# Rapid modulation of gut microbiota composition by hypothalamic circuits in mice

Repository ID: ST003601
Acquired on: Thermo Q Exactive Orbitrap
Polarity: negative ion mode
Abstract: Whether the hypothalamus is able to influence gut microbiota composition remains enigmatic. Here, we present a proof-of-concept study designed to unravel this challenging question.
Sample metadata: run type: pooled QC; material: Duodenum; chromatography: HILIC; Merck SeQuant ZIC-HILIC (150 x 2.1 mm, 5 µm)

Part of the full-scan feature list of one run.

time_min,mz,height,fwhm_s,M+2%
2.05,366.940,2.4e5,13,-
2.05,368.937,1.9e5,10,-
2.05,101.025,1.7e5,23,-
2.05,231.992,1.6e5,13,-
2.05,90.981,1.5e5,78,-
2.05,247.076,1.3e5,13,-
2.05,306.046,1.0e5,10,-
2.05,155.000,9.2e4,19,-
2.05,423.275,7.4e4,36,-
2.05,525.252,7.0e4,13,-
2.10,281.051,5.4e5,13,-
2.10,249.025,4.4e5,13,-
2.10,135.032,2.9e5,19,-
2.10,258.025,2.2e5,13,-
2.10,478.317,1.8e5,23,-
2.10,336.973,1.3e5,13,-
2.10,74.025,1.2e5,20,-
2.10,383.172,1.1e5,13,-
2.10,88.988,1.1e5,26,-
2.10,122.026,6.1e4,72,-
2.16,305.070,3.6e5,20,-
2.16,865.505,1.9e5,13,-
2.21,224.057,4.5e5,10,-
2.21,272.125,4.0e5,10,-
2.21,133.052,3.9e5,20,-
2.21,464.301,3.4e5,16,-
2.21,144.925,3.3e5,196,-
2.21,335.121,2.2e5,10,-
2.21,203.998,1.9e5,13,-
2.21,631.349,1.6e5,33,-
2.21,148.045,5.7e4,20,-
2.21,90.994,4.4e4,166,-
2.21,129.032,4.2e4,156,-
2.27,188.003,5.5e5,13,-
2.27,181.052,4.5e5,13,-
2.27,491.228,3.9e5,13,-
2.27,349.003,3.4e5,13,-
2.27,376.144,2.5e5,16,-
2.27,549.269,2.1e5,10,-
2.27,366.144,1.7e5,13,-
2.27,390.196,9.1e4,20,-
2.27,356.154,8.5e4,16,-
2.27,109.042,6.9e4,137,-
2.27,427.234,5.9e4,23,-
2.27,399.167,5.4e4,13,-
2.27,137.000,3.9e4,13,-
2.27,194.083,2.4e4,46,-
2.32,319.140,4.7e5,13,-
2.32,229.120,2.9e5,10,-
2.32,135.032,2.9e5,20,-
2.32,202.073,2.8e5,13,-
2.32,381.228,1.7e5,20,-
2.32,253.018,1.4e5,13,-
2.32,275.071,1.3e5,10,-
2.32,183.005,1.2e5,42,-
2.32,156.006,9.1e4,88,-
2.32,183.057,5.8e4,52,-
2.32,192.068,3.8e4,13,-
2.32,247.118,3.4e4,23,-
2.32,167.838,2.8e4,33,-
2.32,120.022,2.5e4,39,-
2.38,179.039,5.7e5,13,-
2.38,134.866,5.1e5,59,-
2.38,146.047,4.9e5,13,-
2.38,178.000,4.4e5,16,-
2.38,351.018,4.2e5,13,-
2.38,817.504,4.0e5,16,-
2.38,242.947,3.4e5,13,-
2.38,232.065,2.8e5,13,-
2.38,244.944,2.4e5,16,-
2.38,347.135,2.3e5,13,-
2.38,298.999,2.2e5,10,-
2.38,223.058,2.1e5,13,-
2.38,819.518,2.1e5,16,-
2.38,152.979,2.0e5,10,-
2.38,388.180,2.0e5,16,-
2.38,276.072,1.9e5,10,-
2.38,215.104,1.8e5,16,-
2.38,503.213,1.7e5,10,-
2.38,289.020,1.7e5,13,-
2.38,200.021,1.3e5,13,-
2.38,245.114,1.2e5,13,-
2.38,177.041,1.0e5,13,-
2.38,191.020,9.8e4,33,-
2.38,497.239,6.2e4,16,-
2.38,169.015,5.9e4,23,-
2.38,276.908,5.6e4,13,-
2.38,232.932,4.5e4,36,-
2.38,177.024,4.1e4,23,-
2.38,190.055,2.6e4,16,-
2.43,423.179,3.3e5,13,-
2.43,450.198,2.8e5,13,-
2.43,136.864,2.5e5,52,-
2.43,495.223,2.3e5,16,-
2.43,334.133,2.2e5,16,-
2.43,203.020,2.1e5,13,-
2.43,196.039,1.8e5,13,-
2.43,417.214,1.6e5,13,-
2.43,538.320,1.4e5,20,-
2.43,540.335,1.1e5,16,-
2.43,142.052,1.1e5,13,-
2.43,425.178,1.1e5,13,-
2.43,463.154,1.0e5,16,-
2.43,174.078,9.6e4,26,-
2.43,373.150,9.0e4,10,-
2.43,287.125,7.2e4,13,-
2.43,163.909,6.2e4,55,-
2.43,376.180,5.0e4,23,-
2.43,154.027,4.5e4,75,-
2.43,209.067,3.4e4,23,-
2.43,182.970,3.2e4,36,-
2.43,115.016,3.2e4,65,-
2.48,182.982,4.0e5,72,-
2.48,431.229,2.4e5,23,-
2.48,271.005,2.2e5,20,-
2.48,367.013,2.0e5,16,-
2.48,445.208,1.4e5,13,-
2.48,403.155,1.3e5,13,-
2.48,357.178,1.2e5,13,-
2.48,221.031,1.1e5,29,-
2.54,379.139,5.6e5,13,-
2.54,381.136,2.1e5,13,-
2.54,262.002,2.0e5,16,-
2.54,237.080,1.3e5,16,-
2.54,251.060,3.1e4,33,-
2.54,780.110,2.2e4,26,-
2.59,515.268,5.7e5,16,-
2.59,83.026,4.9e5,56,-
2.59,159.031,4.5e5,13,-
2.59,217.018,3.4e5,13,-
2.59,145.052,3.1e5,16,-
2.59,401.204,3.0e5,13,-
2.59,199.020,2.8e5,10,-
2.59,769.505,2.8e5,13,-
2.59,84.010,2.8e5,29,-
2.59,224.042,2.2e5,10,-
2.59,554.316,2.2e5,20,-
2.59,105.020,2.1e5,20,-
2.59,207.052,1.9e5,23,-
2.59,427.198,1.9e5,20,-
2.59,190.019,1.7e5,20,-
2.59,771.520,1.6e5,13,-
2.59,223.065,1.6e5,10,-
2.59,437.181,1.2e5,13,-
2.59,114.021,1.2e5,46,-
2.59,72.993,1.1e5,49,-
2.59,100.005,1.1e5,46,-
2.59,145.063,1.0e5,13,-
2.59,261.019,9.4e4,33,-
2.59,155.000,8.8e4,19,-
2.59,368.118,7.3e4,13,-
2.59,158.011,6.4e4,108,-
2.59,137.000,5.5e4,23,-
2.59,607.348,5.2e4,16,-
2.59,348.149,5.1e4,23,-
2.59,120.903,4.9e4,49,-
2.59,140.000,4.0e4,26,-
2.59,171.067,3.5e4,23,-
2.59,128.012,3.5e4,42,-
2.59,441.213,3.3e4,23,-
2.59,164.995,3.1e4,42,-
2.65,245.984,5.0e5,26,-
2.65,254.015,4.6e5,46,-
2.65,250.068,4.4e5,10,-
2.65,168.068,3.5e5,16,-
2.65,193.051,2.9e5,13,-
2.65,225.047,2.7e5,10,-
2.65,206.997,2.1e5,13,-
2.65,202.073,1.9e5,19,-
2.65,352.122,1.7e5,13,-
2.65,246.992,1.6e5,13,-
2.65,510.290,1.6e5,13,-
2.65,647.345,1.4e5,16,-
2.65,286.041,1.2e5,42,-
2.65,390.160,1.2e5,19,-
2.65,116.908,1.1e5,42,-
2.65,69.009,9.1e4,62,-
2.65,63.993,7.7e4,29,-
2.65,152.997,6.4e4,29,-
2.65,579.391,5.7e4,13,-
2.65,165.020,5.2e4,19,-
2.65,312.929,4.6e4,33,-
2.65,172.942,4.5e4,16,-
2.65,310.932,4.5e4,39,-
2.65,661.361,4.0e4,13,-
2.65,155.047,3.5e4,23,-
2.65,309.174,3.5e4,19,-
2.65,173.083,3.4e4,23,-
2.65,151.016,2.1e4,29,-
2.70,228.985,1.9e5,62,-
2.70,91.027,1.5e5,105,-
2.70,179.003,1.4e5,26,-
2.70,513.252,1.1e5,13,-
2.70,431.192,9.7e4,16,-
2.70,233.013,9.2e4,10,-
2.70,140.011,7.6e4,157,-
2.70,358.162,6.0e4,13,-
2.70,471.242,5.1e4,13,-
2.70,609.367,4.7e4,13,-
2.70,91.015,4.2e4,33,-
